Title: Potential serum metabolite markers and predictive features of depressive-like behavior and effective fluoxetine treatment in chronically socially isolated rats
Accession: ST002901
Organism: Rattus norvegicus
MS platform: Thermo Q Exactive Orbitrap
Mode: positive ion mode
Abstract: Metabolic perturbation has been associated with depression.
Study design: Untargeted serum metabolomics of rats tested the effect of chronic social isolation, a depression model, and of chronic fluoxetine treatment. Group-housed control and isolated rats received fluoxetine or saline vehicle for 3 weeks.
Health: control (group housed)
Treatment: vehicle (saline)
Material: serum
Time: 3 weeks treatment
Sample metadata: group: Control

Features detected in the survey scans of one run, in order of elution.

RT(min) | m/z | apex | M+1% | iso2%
16.06 | 75.0553 | 2.4e4 | - | -
16.06 | 784.5792 | 2.1e4 | - | -
16.06 | 202.1221 | 2.0e4 | - | -
16.11 | 156.0712 | 6.9e5 | - | -
16.11 | 200.0401 | 4.0e5 | - | -
16.11 | 224.0509 | 1.2e5 | - | -
16.11 | 157.0968 | 7.8e4 | - | -
16.11 | 365.0644 | 7.6e4 | - | -
16.11 | 107.0602 | 6.4e4 | - | -
16.11 | 167.0905 | 5.0e4 | - | -
16.11 | 139.0862 | 4.4e4 | - | -
16.11 | 159.1124 | 4.0e4 | - | -
16.11 | 165.1011 | 3.5e4 | - | -
16.11 | 129.1043 | 2.7e4 | - | -
16.11 | 238.0671 | 2.4e4 | - | -
16.11 | 270.1905 | 2.4e4 | - | -
16.11 | 166.1222 | 2.3e4 | - | -
16.11 | 257.3025 | 2.2e4 | - | -
16.11 | 170.1170 | 2.1e4 | - | -
16.17 | 164.0842 | 9.3e5 | - | -
16.17 | 187.0694 | 5.3e5 | - | -
16.17 | 311.1450 | 4.1e5 | - | -
16.17 | 164.0904 | 3.9e5 | - | -
16.17 | 111.0550 | 3.6e5 | - | -
16.17 | 111.0680 | 3.3e5 | - | -
16.17 | 117.0755 | 2.6e5 | - | -
16.17 | 67.0417 | 2.5e5 | - | -
16.17 | 82.0519 | 2.3e5 | - | -
16.17 | 112.0866 | 2.3e5 | - | -
16.17 | 333.1268 | 2.1e5 | - | -
16.17 | 117.0818 | 1.7e5 | - | -
16.17 | 320.1561 | 1.3e5 | - | -
16.17 | 256.0006 | 1.2e5 | - | -
16.17 | 138.0658 | 1.2e5 | - | -
16.17 | 139.0498 | 9.9e4 | - | -
16.17 | 134.0709 | 6.6e4 | - | -
16.17 | 194.0322 | 3.7e4 | - | -
16.17 | 74.0982 | 2.3e4 | - | -
16.22 | 79.0289 | 2.6e5 | - | -
16.22 | 218.1491 | 1.2e5 | - | -
16.22 | 342.1378 | 9.0e4 | - | -
16.22 | 138.0911 | 6.0e4 | - | -
16.22 | 387.0458 | 5.4e4 | - | -
16.22 | 83.0803 | 5.2e4 | - | -
16.22 | 289.1494 | 5.2e4 | - | -
16.22 | 156.0419 | 4.9e4 | - | -
16.22 | 377.0908 | 4.5e4 | - | -
16.22 | 139.1226 | 4.3e4 | - | -
16.22 | 200.9961 | 3.2e4 | - | -
16.22 | 72.0443 | 2.8e4 | - | -
16.22 | 564.0966 | 2.6e4 | - | -
16.22 | 362.1795 | 2.6e4 | - | -
16.22 | 105.0445 | 2.4e4 | - | -
16.22 | 92.0367 | 2.3e4 | - | -
16.28 | 60.0557 | 2.9e5 | - | -
16.28 | 148.0965 | 3.3e4 | - | -
16.28 | 201.0434 | 3.1e4 | - | -
16.28 | 182.1390 | 3.0e4 | - | -
16.33 | 262.1389 | 5.3e4 | - | -
16.39 | 146.1648 | 4.7e5 | - | -
16.39 | 144.1015 | 4.6e5 | - | -
16.39 | 116.1067 | 1.6e5 | - | -
16.39 | 143.1176 | 8.5e4 | - | -
16.39 | 260.1707 | 6.4e4 | - | -
16.39 | 126.0910 | 4.8e4 | - | -
16.39 | 160.0753 | 3.2e4 | - | -
16.39 | 105.0697 | 2.2e4 | - | -
16.44 | 130.1223 | 2.7e5 | - | -
16.44 | 158.1170 | 1.8e5 | - | -
16.44 | 223.1433 | 1.6e5 | - | -
16.44 | 142.0859 | 1.1e5 | - | -
16.44 | 110.0599 | 1.0e5 | - | -
16.44 | 74.0226 | 5.2e4 | - | -
16.44 | 236.0830 | 4.5e4 | - | -
16.44 | 146.0598 | 4.2e4 | - | -
16.44 | 381.2193 | 3.4e4 | - | -
16.44 | 195.0049 | 3.2e4 | - | -
16.44 | 75.0554 | 3.1e4 | - | -
16.44 | 113.1070 | 3.0e4 | - | -
16.44 | 257.3021 | 2.9e4 | - | -
16.44 | 83.0434 | 2.7e4 | - | -
16.44 | 269.2100 | 2.0e4 | - | -
16.50 | 70.0650 | 6.6e5 | - | -
16.50 | 84.0572 | 6.3e5 | - | -
16.50 | 184.1234 | 5.7e5 | - | -
16.50 | 523.3407 | 5.4e5 | - | -
16.50 | 359.2375 | 3.8e5 | - | -
16.50 | 371.2111 | 3.6e5 | - | -
16.50 | 114.1023 | 3.6e5 | - | -
16.50 | 157.1082 | 3.0e5 | - | -
16.50 | 131.1288 | 2.2e5 | - | -
16.50 | 275.0427 | 1.6e5 | - | -
16.50 | 122.0841 | 1.5e5 | - | -
16.50 | 184.1291 | 1.4e5 | - | -
16.50 | 179.0893 | 1.3e5 | - | -
16.50 | 270.0637 | 1.2e5 | - | -
16.50 | 207.1084 | 1.1e5 | - | -
16.50 | 138.1050 | 1.1e5 | - | -
16.50 | 167.1037 | 9.8e4 | - | -
16.50 | 87.0783 | 9.0e4 | - | -
